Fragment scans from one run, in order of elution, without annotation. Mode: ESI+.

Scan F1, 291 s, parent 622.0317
MZ = [622.029, 558.360, 426.798, 558.575, 275.934, 586.919, 232.918, 377.848, 453.801, 588.145, 210.925, 489.899, 192.912, 410.760, 448.734, 572.737, 216.813, 352.936, 422.790, 516.999, 587.554, 498.761, 547.910, 548.955, 285.790, 401.736, 234.065, 305.840]
relInt = [999, 123, 106, 98, 93, 90, 87, 82, 82, 82, 79, 79, 76, 74, 74, 74, 71, 71, 71, 71, 71, 68, 68, 68, 65, 65, 63, 63]

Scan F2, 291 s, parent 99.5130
MZ = [96.009, 97.011, 88.006, 87.005, 97.030]
relInt = [999, 836, 496, 457, 144]

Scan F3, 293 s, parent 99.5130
MZ = [97.010, 88.005, 96.010, 98.008, 79.001, 92.947, 90.944]
relInt = [999, 888, 555, 452, 256, 196, 188]

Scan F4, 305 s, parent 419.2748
MZ = [419.277, 318.860, 306.841, 198.007, 356.232, 380.349, 152.879, 363.820, 417.386, 134.103, 258.913, 377.443, 378.108, 378.206, 151.028, 359.785, 205.041, 316.979, 368.845, 375.201, 386.411, 133.931, 327.013, 297.282, 340.838, 374.878, 290.859, 363.782]
relInt = [999, 139, 97, 91, 91, 91, 87, 87, 85, 81, 78, 78, 78, 72, 69, 69, 66, 66, 66, 66, 66, 63, 63, 57, 57, 57, 54, 54]

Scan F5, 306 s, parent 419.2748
MZ = [419.277, 344.985, 210.089, 351.866, 380.823, 334.755, 300.882, 413.769, 326.886, 349.939, 414.795, 139.923, 376.965, 357.312, 168.948, 220.927, 126.972, 154.017, 382.133, 268.902, 312.927, 417.366, 374.872, 302.819, 312.850]
relInt = [999, 113, 103, 103, 93, 90, 84, 77, 74, 74, 74, 68, 68, 64, 61, 58, 55, 55, 52, 48, 48, 45, 42, 39, 39]

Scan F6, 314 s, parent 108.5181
MZ = [98.511, 108.517, 106.509, 97.515, 106.012, 96.513, 96.009, 99.512, 100.354]
relInt = [999, 379, 174, 152, 138, 134, 116, 76, 49]

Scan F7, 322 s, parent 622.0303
MZ = [622.024, 540.013, 620.451, 558.440, 393.968, 478.000, 619.354, 427.776, 561.309, 533.862, 567.445, 582.753, 287.953, 444.819, 244.943, 539.200, 545.437, 205.009, 352.896, 569.264, 610.627, 451.807, 529.815, 558.995, 249.940, 372.362, 488.878, 559.240]
relInt = [999, 179, 142, 134, 131, 109, 103, 98, 98, 89, 89, 89, 81, 81, 78, 78, 78, 73, 73, 73, 73, 70, 70, 70, 67, 67, 64, 64]

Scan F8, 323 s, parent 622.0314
MZ = [622.031, 619.363, 540.012, 243.930, 559.712, 572.640, 553.500, 455.796, 522.389, 373.963, 299.272, 236.877, 352.791, 393.968, 558.012, 124.063, 227.940, 309.831, 558.724, 580.050, 531.291, 228.865, 519.220, 574.651, 331.016, 350.812, 352.944, 386.993]
relInt = [999, 312, 210, 196, 165, 165, 156, 152, 152, 147, 143, 134, 134, 134, 125, 120, 116, 116, 116, 116, 112, 107, 107, 107, 103, 98, 98, 98]

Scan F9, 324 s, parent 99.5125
MZ = [97.010, 96.008, 88.022, 97.030, 98.007, 90.949]
relInt = [999, 792, 594, 339, 320, 207]

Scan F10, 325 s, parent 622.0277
MZ = [622.027, 541.817, 340.864, 539.990, 387.863, 289.952, 344.921, 559.239, 238.915, 267.952, 326.916, 577.980, 453.735, 515.972, 536.710, 311.941, 360.793, 83.022, 163.006, 185.024, 245.186, 489.293, 351.285, 386.739, 561.127, 601.749, 617.680, 561.201]
relInt = [999, 104, 99, 96, 88, 81, 81, 75, 73, 73, 73, 73, 70, 70, 70, 68, 68, 62, 62, 62, 62, 60, 57, 57, 57, 57, 57, 55]

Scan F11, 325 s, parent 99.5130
MZ = [96.010, 97.008, 98.010, 88.022, 88.005, 79.021]
relInt = [999, 807, 458, 308, 283, 216]

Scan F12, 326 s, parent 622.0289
MZ = [622.027, 477.995, 619.371, 373.376, 410.056, 174.960, 265.938, 372.875, 288.910, 619.442, 543.942, 229.976, 458.249, 618.714, 147.950, 353.724, 274.925, 432.069, 455.984, 168.076, 246.922, 489.835, 352.935, 370.976, 371.969, 391.980, 483.265, 535.698]
relInt = [999, 252, 177, 145, 134, 126, 126, 114, 110, 110, 106, 102, 102, 102, 98, 98, 94, 94, 94, 90, 87, 87, 83, 83, 83, 83, 83, 83]

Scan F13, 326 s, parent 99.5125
MZ = [97.010, 87.002, 88.005, 92.949, 90.008, 88.021, 98.009]
relInt = [999, 407, 343, 261, 203, 192, 145]

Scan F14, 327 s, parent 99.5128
MZ = [97.009, 88.005, 96.010, 98.007, 87.006]
relInt = [999, 523, 193, 120, 91]

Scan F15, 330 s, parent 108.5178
MZ = [98.512, 87.005, 96.008, 97.516, 88.527, 77.998, 108.519]
relInt = [999, 386, 318, 268, 132, 123, 55]

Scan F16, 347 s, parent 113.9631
MZ = [113.964, 90.947, 90.001, 99.997, 111.013, 98.011, 107.965, 96.007]
relInt = [999, 529, 411, 411, 364, 329, 306, 235]

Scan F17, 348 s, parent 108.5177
MZ = [87.004, 98.016, 96.009, 77.999, 97.009, 107.011, 86.982, 89.949]
relInt = [999, 651, 513, 321, 293, 284, 247, 165]

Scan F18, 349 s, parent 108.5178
MZ = [96.010, 87.006, 88.006, 92.951, 98.013, 107.011, 95.011]
relInt = [999, 984, 764, 485, 367, 353, 264]

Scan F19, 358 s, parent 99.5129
MZ = [97.010, 97.030, 88.024, 96.011, 87.996]
relInt = [999, 119, 110, 94, 63]

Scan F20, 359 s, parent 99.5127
MZ = [97.011, 88.006, 96.014, 87.008, 88.999, 92.948]
relInt = [999, 425, 358, 175, 155, 128]

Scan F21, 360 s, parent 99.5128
MZ = [97.009, 87.006, 96.010, 97.986, 81.046]
relInt = [999, 586, 579, 234, 179]

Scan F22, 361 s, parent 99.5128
MZ = [97.010, 88.005, 87.004, 98.008, 96.009, 88.026, 78.997]
relInt = [999, 586, 520, 495, 446, 421, 198]

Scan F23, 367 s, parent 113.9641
MZ = [90.002, 90.954, 99.010, 111.015, 106.948, 100.931]
relInt = [999, 686, 666, 529, 372, 274]

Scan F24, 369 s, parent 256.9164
MZ = [253.913, 233.893, 97.101, 134.976, 251.901, 117.963, 205.887, 210.886, 213.891, 201.865, 256.915, 235.881, 185.877, 192.874, 135.954, 193.909, 233.938, 235.073, 207.880, 211.891, 228.897]
relInt = [999, 829, 637, 616, 574, 531, 510, 510, 510, 489, 489, 467, 404, 404, 382, 382, 382, 382, 340, 319, 297]

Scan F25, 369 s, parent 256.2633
MZ = [256.260, 246.907, 115.965, 251.906, 252.910, 248.893, 230.176, 233.880, 208.885, 210.921, 133.941, 228.889, 110.094, 226.937, 230.907, 231.930, 130.119, 133.978, 156.890, 174.901, 203.902, 230.882, 114.955, 249.897]
relInt = [999, 181, 162, 159, 120, 89, 83, 83, 77, 77, 74, 74, 67, 61, 61, 58, 55, 55, 55, 52, 49, 49, 46, 46]

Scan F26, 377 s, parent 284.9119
MZ = [261.895, 262.894, 279.909, 283.267, 260.897, 230.883, 243.888, 210.902, 263.895, 249.906, 211.895, 233.902, 231.894, 281.897, 238.885, 220.868, 242.281, 251.914, 189.035, 200.836, 208.883, 259.896, 256.890, 260.862, 192.860, 240.875, 253.910, 85.099]
relInt = [999, 393, 318, 310, 234, 212, 212, 203, 203, 186, 177, 177, 155, 155, 137, 128, 119, 115, 106, 106, 106, 106, 102, 102, 88, 88, 88, 84]

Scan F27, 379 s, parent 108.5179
MZ = [87.004, 96.010, 98.015, 105.055, 106.025, 105.012, 97.008, 96.986]
relInt = [999, 966, 710, 422, 422, 366, 322, 300]

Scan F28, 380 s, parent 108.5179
MZ = [98.014, 96.009, 87.007, 99.013]
relInt = [999, 691, 491, 241]

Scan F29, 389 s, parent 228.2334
MZ = [228.233, 186.953, 181.952, 145.956, 210.990, 201.957, 83.087, 223.144, 204.973, 205.131, 119.975, 155.968, 182.958, 84.081, 164.972, 205.968, 118.969, 125.134, 144.994, 188.102, 181.986, 210.921, 116.970, 115.964, 186.982]
relInt = [999, 135, 127, 113, 113, 99, 91, 88, 85, 74, 69, 69, 69, 66, 66, 61, 58, 58, 58, 58, 55, 55, 52, 50, 44]

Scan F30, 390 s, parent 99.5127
MZ = [97.010, 87.003, 88.003, 97.030, 88.024, 89.000, 74.938]
relInt = [999, 379, 166, 108, 92, 87, 46]

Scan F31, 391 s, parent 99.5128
MZ = [97.012, 87.003, 88.005, 96.011, 98.008, 77.998, 90.948]
relInt = [999, 540, 524, 330, 330, 173, 119]

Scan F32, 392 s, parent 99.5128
MZ = [97.010, 88.006, 96.007, 88.023, 97.029, 92.948, 79.020, 98.006]
relInt = [999, 281, 277, 235, 136, 116, 107, 99]

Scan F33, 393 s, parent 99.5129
MZ = [97.010, 87.005, 96.009, 88.003, 79.997]
relInt = [999, 326, 309, 150, 137]

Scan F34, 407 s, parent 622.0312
MZ = [622.034, 269.940, 620.383, 528.669, 329.955, 347.233, 605.105, 224.986, 337.000, 374.794, 620.414, 517.406, 573.353, 455.307, 562.668, 591.163, 111.112, 319.791, 193.914, 265.939, 286.936, 290.916, 567.361, 161.097, 322.827, 373.798, 517.706, 575.157]
relInt = [999, 147, 126, 115, 111, 111, 111, 108, 104, 104, 101, 93, 93, 90, 90, 90, 86, 86, 83, 79, 79, 79, 79, 75, 75, 75, 75, 72]

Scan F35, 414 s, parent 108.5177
MZ = [98.014, 87.004, 96.008, 88.005, 106.016, 100.014, 99.928]
relInt = [999, 224, 180, 158, 142, 126, 71]

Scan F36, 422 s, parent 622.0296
MZ = [622.030, 557.663, 431.761, 393.967, 619.373, 512.081, 540.010, 587.630, 477.902, 566.691, 587.543, 249.991, 538.679, 567.166, 156.989, 225.948, 351.955, 555.658, 477.976, 516.302, 526.225, 325.970, 382.371, 478.009, 503.685, 546.675, 602.139, 184.885]
relInt = [999, 121, 118, 115, 109, 103, 93, 90, 84, 84, 84, 81, 81, 81, 78, 78, 78, 78, 75, 75, 75, 72, 72, 72, 72, 72, 72, 68]

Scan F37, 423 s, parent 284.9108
MZ = [279.909, 261.898, 192.875, 228.895, 263.888, 238.881, 256.889, 239.144, 241.888, 194.871, 243.886, 281.892, 280.903, 229.893, 208.879, 170.947, 224.881, 283.169, 101.060, 210.862, 251.865, 277.910, 85.103, 249.915, 115.966, 238.854, 244.897, 212.922]
relInt = [999, 561, 425, 425, 339, 308, 296, 265, 265, 247, 216, 216, 210, 203, 197, 185, 179, 179, 173, 166, 160, 160, 148, 148, 142, 142, 142, 136]

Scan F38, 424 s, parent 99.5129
MZ = [97.010, 88.005, 87.005, 88.022]
relInt = [999, 483, 253, 134]

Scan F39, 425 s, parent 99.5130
MZ = [97.010, 88.005, 79.004, 87.011]
relInt = [999, 257, 252, 157]

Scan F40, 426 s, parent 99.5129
MZ = [97.010, 98.008, 89.002, 88.005, 74.933, 92.951]
relInt = [999, 223, 174, 138, 85, 76]

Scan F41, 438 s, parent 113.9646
MZ = [100.007, 102.012, 111.015, 99.007, 89.994, 74.938, 108.014, 113.962, 102.958, 92.949, 103.873]
relInt = [999, 643, 609, 413, 390, 356, 356, 276, 253, 207, 161]

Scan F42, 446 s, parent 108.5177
MZ = [98.013, 87.007, 106.016, 96.007, 95.034, 85.008]
relInt = [999, 462, 305, 296, 250, 111]

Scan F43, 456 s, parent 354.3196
MZ = [331.306, 354.318, 332.308, 117.076, 131.079, 233.862, 318.917, 293.179, 124.052, 308.254, 157.013, 85.100, 217.937, 315.853, 313.276, 329.806, 332.171, 310.812, 117.965, 151.987, 319.063, 273.054, 319.349, 147.108, 350.830, 295.254]
relInt = [999, 411, 243, 185, 134, 122, 118, 113, 109, 109, 105, 101, 101, 101, 92, 92, 92, 88, 84, 76, 76, 67, 67, 59, 55, 46]

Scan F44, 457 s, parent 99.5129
MZ = [97.008, 88.005, 98.012, 88.023, 97.027, 74.937]
relInt = [999, 431, 336, 236, 132, 104]

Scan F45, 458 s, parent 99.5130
MZ = [97.010, 98.009, 89.009, 88.007, 97.071, 87.007]
relInt = [999, 191, 131, 95, 83, 72]

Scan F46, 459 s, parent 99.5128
MZ = [97.011, 88.004, 87.003, 89.002, 96.011, 79.997]
relInt = [999, 291, 117, 100, 84, 67]

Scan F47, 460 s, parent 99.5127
MZ = [97.009, 87.006, 88.004, 98.008, 97.027, 82.998, 89.004, 96.001]
relInt = [999, 660, 467, 304, 197, 167, 163, 103]

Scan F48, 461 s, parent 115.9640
MZ = [115.964, 74.940, 92.947, 83.018, 76.933, 93.036, 96.902, 75.914]
relInt = [999, 503, 207, 172, 165, 165, 131, 110]

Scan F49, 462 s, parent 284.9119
MZ = [279.906, 235.894, 263.889, 261.855, 256.890, 116.972, 251.905, 228.897, 281.895, 233.898, 231.900, 216.896, 230.883, 221.868, 242.247, 156.015, 191.872, 211.875, 210.919, 238.878, 259.890, 234.905, 204.862, 258.896, 283.258, 160.884, 184.885, 220.905]
relInt = [999, 490, 464, 446, 419, 410, 401, 383, 366, 357, 348, 321, 321, 294, 294, 259, 250, 241, 232, 232, 232, 223, 214, 214, 214, 205, 196, 196]

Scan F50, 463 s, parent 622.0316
MZ = [622.023, 117.092, 187.044, 262.877, 465.676, 548.468, 513.688, 574.715, 287.947, 115.076, 619.385, 309.726, 542.057, 558.636, 601.120, 302.805, 289.931, 531.631, 533.665, 554.191, 568.410, 236.908, 265.939, 298.001, 463.741, 544.151, 425.726, 448.716]
relInt = [999, 250, 105, 100, 97, 97, 83, 83, 80, 77, 77, 74, 74, 74, 74, 71, 65, 65, 65, 65, 65, 63, 63, 63, 63, 60, 57, 57]

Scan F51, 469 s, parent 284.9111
MZ = [261.893, 228.893, 210.882, 116.974, 244.885, 210.921, 238.874, 256.889, 261.859, 279.903, 253.905, 264.889, 192.879, 221.950, 175.901, 263.891, 238.204, 190.879, 235.855, 243.880, 280.909, 155.933, 238.908, 283.258, 248.899, 252.911, 255.930, 253.862]
relInt = [999, 829, 691, 500, 446, 425, 414, 393, 393, 393, 383, 372, 361, 361, 351, 330, 319, 308, 298, 298, 298, 287, 287, 287, 276, 276, 276, 266]

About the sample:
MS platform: maXis
Study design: Metabolomics of a mouse model of autism induced by maternal immune stimulation (poly I:C) in pregnant mice, with offspring or dams carrying or not Streptococcus colonization. Many tissues and biofluids (feces, brain, liver, placenta, intestine, serum, urine) were sampled.
Run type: blank
Project: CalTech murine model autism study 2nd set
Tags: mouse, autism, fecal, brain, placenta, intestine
